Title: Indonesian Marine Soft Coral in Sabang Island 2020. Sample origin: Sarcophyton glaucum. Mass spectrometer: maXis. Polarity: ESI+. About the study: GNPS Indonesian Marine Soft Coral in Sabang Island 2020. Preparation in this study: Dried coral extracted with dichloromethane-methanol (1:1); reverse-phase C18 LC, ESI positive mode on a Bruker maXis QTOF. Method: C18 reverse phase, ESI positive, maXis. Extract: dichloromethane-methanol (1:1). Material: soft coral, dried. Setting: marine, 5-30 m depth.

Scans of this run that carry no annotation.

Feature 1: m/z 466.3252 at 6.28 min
{98.9570 <2>, 154.9890 <6>, 294.3043 <100>, 295.3076 <25>, 296.3103 <2>, 312.3158 <25>, 313.3194 <6>, 392.2858 <6>, 448.3141 <5>, 466.3252 <9>}

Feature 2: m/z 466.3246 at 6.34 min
{154.9890 <6>, 294.3039 <100>, 295.3079 <25>, 312.3154 <26>, 313.3189 <5>, 392.2846 <7>, 393.2894 <2>, 448.3138 <6>, 449.3148 <2>, 466.3242 <8>}

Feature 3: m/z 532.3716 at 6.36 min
{86.0672 <4>, 104.0804 <24>, 146.9597 <7>, 473.2965 <100>, 474.2998 <27>, 475.3035 <4>, 532.3722 <13>}

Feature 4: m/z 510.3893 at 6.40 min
{86.0676 <13>, 104.0804 <100>, 105.0838 <6>, 124.9755 <22>, 166.0428 <3>, 184.0547 <80>, 185.0580 <5>, 510.3889 <54>}

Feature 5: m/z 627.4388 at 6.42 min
{323.1887 <22>, 324.1921 <19>, 325.2039 <100>, 326.2074 <21>, 327.2173 <6>, 341.2000 <6>, 342.2031 <4>, 343.2144 <3>, 624.0328 <3>}

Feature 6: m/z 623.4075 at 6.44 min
{323.1888 <100>, 324.1920 <24>, 325.2011 <6>, 341.1998 <21>, 342.2033 <4>, 540.0045 <3>}

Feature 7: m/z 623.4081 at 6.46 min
{323.1889 <100>, 324.1919 <30>, 325.1976 <4>, 341.1997 <25>, 342.2031 <6>}

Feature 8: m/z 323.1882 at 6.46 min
{81.0401 <1>, 93.0425 <1>, 107.0598 <1>, 119.0585 <1>, 121.0766 <1>, 135.0950 <1>, 145.0808 <1>, 161.0757 <1>, 175.1294 <1>, 323.1882 <100>}

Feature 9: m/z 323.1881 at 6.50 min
{119.0594 <3>, 121.0766 <4>, 123.0555 <5>, 145.0755 <5>, 157.0788 <3>, 159.0969 <5>, 161.1102 <3>, 189.0849 <4>, 239.0471 <3>, 323.1880 <100>}

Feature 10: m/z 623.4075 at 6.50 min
{323.1882 <100>, 324.1916 <23>, 325.2027 <12>, 341.1995 <19>, 342.2036 <4>, 393.9638 <4>, 475.9900 <4>, 477.9851 <7>, 540.0049 <19>, 558.0153 <6>}

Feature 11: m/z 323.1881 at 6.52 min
{81.0418 <8>, 93.0416 <10>, 95.0560 <8>, 105.0434 <8>, 107.0595 <14>, 119.0622 <8>, 145.0788 <8>, 159.0966 <14>, 180.0794 <15>, 323.1884 <100>}

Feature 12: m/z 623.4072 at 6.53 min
{323.1882 <100>, 324.1918 <23>, 325.2026 <17>, 341.1993 <22>, 393.9635 <7>, 455.9834 <6>, 475.9888 <8>, 477.9853 <13>, 540.0045 <37>, 558.0148 <11>}

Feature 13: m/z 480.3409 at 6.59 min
{98.0684 <5>, 98.9563 <3>, 154.9893 <5>, 308.3205 <100>, 309.3242 <27>, 326.3322 <15>, 327.3346 <4>, 406.3005 <3>, 462.3289 <4>, 480.3408 <10>}

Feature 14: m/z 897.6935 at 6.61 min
{75.0138 <6>, 85.0723 <2>, 93.0267 <24>, 133.0257 <3>, 225.2427 <2>, 299.2829 <6>, 317.2949 <100>, 318.2981 <22>, 319.3014 <2>, 395.3090 <5>}

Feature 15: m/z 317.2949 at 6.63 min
{93.0422 <68>, 105.0428 <74>, 107.0596 <77>, 119.0603 <71>, 131.0621 <77>, 133.0777 <100>, 145.0780 <87>, 147.0943 <67>, 157.0793 <76>, 175.0938 <73>}

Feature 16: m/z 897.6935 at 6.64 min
{93.0263 <25>, 317.2947 <100>, 318.2987 <30>, 391.2733 <82>, 428.3675 <16>, 450.3520 <76>, 451.3488 <21>, 471.3242 <37>, 472.3318 <14>, 597.9843 <11>}

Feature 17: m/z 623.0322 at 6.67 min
{323.1884 <12>, 393.9638 <13>, 413.9706 <10>, 455.9833 <12>, 475.9880 <15>, 477.9847 <29>, 540.0044 <75>, 541.0061 <8>, 558.0150 <24>, 623.0321 <100>}

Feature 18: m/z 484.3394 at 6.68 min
{136.0501 <4>, 146.9870 <11>, 150.0674 <2>, 360.3159 <33>, 361.3184 <7>, 409.2932 <17>, 410.2982 <10>, 411.3003 <3>, 440.2806 <3>, 484.3394 <100>}

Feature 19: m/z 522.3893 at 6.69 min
{86.0673 <15>, 104.0804 <75>, 124.9754 <34>, 166.0427 <8>, 181.0068 <26>, 184.0545 <89>, 185.0577 <6>, 240.0845 <31>, 483.3405 <10>, 522.3896 <100>}

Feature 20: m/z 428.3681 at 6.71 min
{84.9994 <90>, 86.0028 <3>, 95.0577 <2>, 144.0797 <14>, 145.0833 <2>, 267.2566 <4>, 369.2917 <20>, 370.2961 <5>, 428.3677 <100>}

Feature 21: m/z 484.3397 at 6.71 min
{136.0502 <4>, 146.9865 <12>, 150.0680 <3>, 360.3158 <33>, 361.3189 <10>, 409.2923 <19>, 410.2985 <11>, 411.2997 <3>, 440.2811 <2>, 484.3394 <100>}

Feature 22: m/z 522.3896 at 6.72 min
{86.0676 <16>, 104.0805 <77>, 124.9753 <35>, 166.0421 <5>, 181.0070 <28>, 184.0549 <97>, 185.0582 <5>, 240.0851 <34>, 519.2629 <6>, 522.3894 <100>}

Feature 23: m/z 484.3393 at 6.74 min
{136.0498 <4>, 146.9867 <15>, 206.1355 <3>, 360.3150 <33>, 361.3186 <8>, 409.2934 <16>, 410.2977 <13>, 411.2999 <5>, 482.3790 <4>, 484.3399 <100>}

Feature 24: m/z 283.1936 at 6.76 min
{105.0431 <43>, 107.0590 <66>, 119.0605 <54>, 133.0776 <33>, 145.0789 <54>, 157.0794 <38>, 159.0958 <38>, 173.0759 <31>, 175.0920 <100>, 283.1933 <90>}

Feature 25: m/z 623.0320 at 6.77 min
{323.1880 <19>, 393.9633 <18>, 413.9714 <11>, 415.9663 <10>, 455.9825 <14>, 475.9902 <15>, 477.9851 <29>, 540.0037 <82>, 558.0165 <24>, 623.0322 <100>}

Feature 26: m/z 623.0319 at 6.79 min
{323.1879 <10>, 331.9439 <10>, 393.9636 <19>, 415.9655 <10>, 455.9844 <16>, 475.9903 <17>, 477.9864 <29>, 540.0041 <80>, 558.0149 <26>, 623.0323 <100>}

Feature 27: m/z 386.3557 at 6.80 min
{84.0518 <8>, 98.0688 <6>, 294.3044 <37>, 295.3076 <7>, 308.3211 <28>, 309.3226 <4>, 310.3318 <3>, 322.3013 <3>, 340.3486 <100>, 341.3520 <24>}

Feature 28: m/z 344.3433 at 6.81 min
{74.0291 <100>, 107.0596 <50>, 133.0785 <54>, 145.0793 <48>, 149.0744 <100>, 157.0799 <51>, 159.0959 <53>, 175.0924 <50>, 282.2692 <60>, 344.3414 <91>}

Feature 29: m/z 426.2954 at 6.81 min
{84.9991 <9>, 138.0300 <6>, 139.0373 <4>, 152.0461 <2>, 166.0618 <2>, 346.3003 <7>, 362.2942 <22>, 363.2975 <5>, 411.2734 <4>, 426.2950 <100>}

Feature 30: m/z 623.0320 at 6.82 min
{393.9636 <15>, 413.9711 <9>, 415.9663 <9>, 455.9831 <14>, 475.9905 <15>, 477.9860 <27>, 540.0042 <77>, 541.0085 <9>, 558.0157 <21>, 623.0317 <100>}

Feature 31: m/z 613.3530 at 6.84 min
{121.0763 <82>, 145.0785 <65>, 149.0742 <100>, 157.0796 <68>, 169.0812 <60>, 171.0971 <60>, 173.1125 <63>, 211.1310 <75>, 223.1324 <70>, 553.3301 <94>}

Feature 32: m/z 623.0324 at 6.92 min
{393.9650 <17>, 413.9709 <11>, 415.9675 <9>, 455.9825 <14>, 475.9908 <15>, 477.9851 <30>, 540.0033 <80>, 541.0070 <9>, 558.0143 <23>, 623.0321 <100>}

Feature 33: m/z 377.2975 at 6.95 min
{109.0382 <4>, 123.0556 <15>, 133.0782 <2>, 179.1237 <100>, 180.1265 <10>, 193.1407 <3>, 321.2316 <7>, 346.3119 <3>, 359.2837 <4>, 377.2979 <37>}

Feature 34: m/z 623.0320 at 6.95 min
{331.9454 <11>, 393.9638 <17>, 413.9694 <12>, 415.9685 <10>, 455.9836 <16>, 475.9898 <19>, 477.9857 <33>, 540.0044 <78>, 558.0150 <27>, 623.0324 <100>}

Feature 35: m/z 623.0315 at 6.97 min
{331.9441 <10>, 393.9643 <20>, 413.9714 <13>, 415.9673 <13>, 455.9835 <16>, 475.9915 <17>, 477.9862 <36>, 540.0038 <92>, 558.0151 <29>, 623.0314 <100>}

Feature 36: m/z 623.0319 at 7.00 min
{393.9635 <14>, 413.9709 <10>, 415.9644 <10>, 455.9827 <15>, 475.9891 <17>, 477.9856 <33>, 540.0037 <85>, 541.0062 <9>, 558.0146 <27>, 623.0318 <100>}

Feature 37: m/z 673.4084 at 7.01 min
{339.1843 <28>, 341.1964 <9>, 355.1795 <49>, 356.1860 <19>, 357.1944 <30>, 371.1754 <20>, 373.1903 <20>, 670.3836 <11>, 671.3943 <59>, 673.4077 <100>}

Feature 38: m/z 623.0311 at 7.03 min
{331.9442 <9>, 393.9639 <18>, 413.9724 <10>, 415.9658 <10>, 455.9832 <14>, 475.9907 <17>, 477.9859 <27>, 540.0040 <81>, 558.0166 <28>, 623.0328 <100>}

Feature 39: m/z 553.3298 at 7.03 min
{121.0412 <37>, 133.0770 <36>, 171.0969 <44>, 196.1050 <39>, 197.1146 <38>, 211.1326 <100>, 235.1328 <34>, 263.1310 <40>, 319.1964 <77>, 553.3333 <78>}

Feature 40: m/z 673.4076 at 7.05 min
{339.1831 <26>, 341.1975 <14>, 355.1791 <42>, 356.1837 <14>, 357.1950 <33>, 371.1741 <22>, 373.1903 <24>, 670.3801 <12>, 671.3922 <63>, 673.4080 <100>}

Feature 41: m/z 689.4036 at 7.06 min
{339.1838 <30>, 343.1788 <28>, 355.1790 <85>, 356.1841 <32>, 357.1953 <52>, 371.1753 <96>, 372.1794 <27>, 373.1890 <54>, 687.3881 <100>, 689.4041 <85>}

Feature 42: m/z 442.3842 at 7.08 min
{84.9992 <73>, 86.0034 <5>, 144.0796 <16>, 159.0952 <3>, 184.0548 <4>, 281.2733 <7>, 383.3071 <19>, 384.3078 <4>, 440.3020 <4>, 442.3839 <100>}

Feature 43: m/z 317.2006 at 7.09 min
{105.0444 <94>, 107.0594 <85>, 119.0605 <88>, 131.0609 <81>, 133.0775 <93>, 145.0789 <100>, 157.0815 <70>, 159.0963 <87>, 163.0542 <73>, 171.0973 <88>}

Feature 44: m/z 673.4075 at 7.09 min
{339.1825 <28>, 341.1988 <17>, 355.1792 <51>, 356.1877 <13>, 357.1946 <28>, 371.1742 <23>, 373.1909 <21>, 670.3806 <17>, 671.3926 <63>, 673.4085 <100>}

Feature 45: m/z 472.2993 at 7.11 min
{315.2188 <4>, 375.2413 <3>, 412.2762 <66>, 413.2792 <17>, 414.2831 <3>, 472.2993 <100>}

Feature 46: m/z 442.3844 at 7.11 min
{84.9995 <67>, 86.0022 <6>, 95.0575 <10>, 104.0810 <6>, 121.0769 <7>, 135.0934 <9>, 144.0802 <15>, 159.0936 <6>, 383.3078 <18>, 442.3836 <100>}

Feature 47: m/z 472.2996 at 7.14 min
{312.2889 <3>, 315.2199 <3>, 316.2202 <3>, 368.3466 <2>, 369.3511 <5>, 375.2393 <4>, 412.2766 <59>, 413.2791 <18>, 469.4409 <5>, 472.2993 <100>}

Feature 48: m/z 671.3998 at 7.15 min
{297.1732 <9>, 314.2015 <10>, 339.1846 <15>, 341.1999 <7>, 355.1793 <24>, 356.2136 <100>, 357.2127 <27>, 371.1749 <7>, 669.3782 <16>, 671.3938 <34>}

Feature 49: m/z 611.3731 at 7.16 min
{133.0779 <15>, 163.0545 <30>, 175.1279 <14>, 201.0733 <30>, 215.0896 <17>, 269.1766 <16>, 279.1620 <28>, 297.1740 <100>, 298.1755 <19>, 315.1844 <15>}

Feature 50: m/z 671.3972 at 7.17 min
{339.1841 <42>, 341.1992 <18>, 353.1637 <28>, 354.1682 <17>, 355.1788 <69>, 356.2142 <64>, 357.1953 <39>, 371.1743 <27>, 669.3779 <51>, 671.3942 <100>}

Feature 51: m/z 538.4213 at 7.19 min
{86.0673 <10>, 104.0802 <100>, 105.0835 <8>, 124.9752 <19>, 166.0424 <4>, 184.0547 <70>, 185.0586 <4>, 538.4209 <78>}

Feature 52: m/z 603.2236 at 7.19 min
{498.2025 <57>, 499.2083 <62>, 500.2133 <30>, 526.1961 <10>, 527.2050 <73>, 528.2091 <29>, 529.1885 <12>, 543.1984 <10>, 544.2070 <15>, 603.2239 <100>}

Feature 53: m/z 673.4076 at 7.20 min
{339.1841 <33>, 341.1977 <18>, 354.1704 <18>, 355.1791 <58>, 356.1854 <19>, 357.1946 <38>, 371.1748 <23>, 670.3795 <17>, 671.3937 <83>, 673.4085 <100>}

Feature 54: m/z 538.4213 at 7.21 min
{86.0678 <9>, 104.0802 <100>, 105.0835 <6>, 124.9746 <18>, 166.0416 <3>, 184.0548 <64>, 185.0564 <4>, 538.4214 <64>}

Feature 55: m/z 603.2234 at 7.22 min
{498.2014 <81>, 499.2095 <82>, 500.2158 <41>, 501.2242 <18>, 527.2045 <97>, 528.2109 <30>, 529.2112 <24>, 544.2060 <22>, 601.3824 <22>, 603.2227 <100>}

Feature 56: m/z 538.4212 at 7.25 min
{86.0683 <13>, 104.0803 <100>, 105.0836 <9>, 124.9759 <17>, 133.0775 <4>, 166.0413 <5>, 184.0543 <99>, 185.0584 <7>, 535.3207 <4>, 538.4213 <97>}

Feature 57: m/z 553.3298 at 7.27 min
{133.0782 <43>, 145.0787 <60>, 169.0798 <40>, 171.0972 <56>, 197.1152 <51>, 211.1313 <100>, 212.1365 <48>, 235.1313 <41>, 319.1955 <52>, 553.3320 <60>}

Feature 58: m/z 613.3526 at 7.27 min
{121.0770 <38>, 133.0794 <43>, 145.0788 <37>, 149.0746 <49>, 163.0544 <38>, 211.1311 <44>, 279.1614 <38>, 297.1732 <61>, 553.3355 <59>, 611.4117 <100>}

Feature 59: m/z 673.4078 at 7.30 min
{339.1846 <23>, 341.1982 <13>, 355.1794 <34>, 356.2132 <100>, 357.2115 <31>, 359.2084 <22>, 371.1736 <17>, 373.1908 <15>, 671.3942 <41>, 673.4087 <60>}

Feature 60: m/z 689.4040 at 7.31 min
{325.1331 <29>, 339.1827 <35>, 343.1795 <67>, 355.1809 <100>, 356.1859 <24>, 357.1938 <39>, 371.1748 <76>, 373.1891 <45>, 687.3904 <81>, 689.4072 <62>}
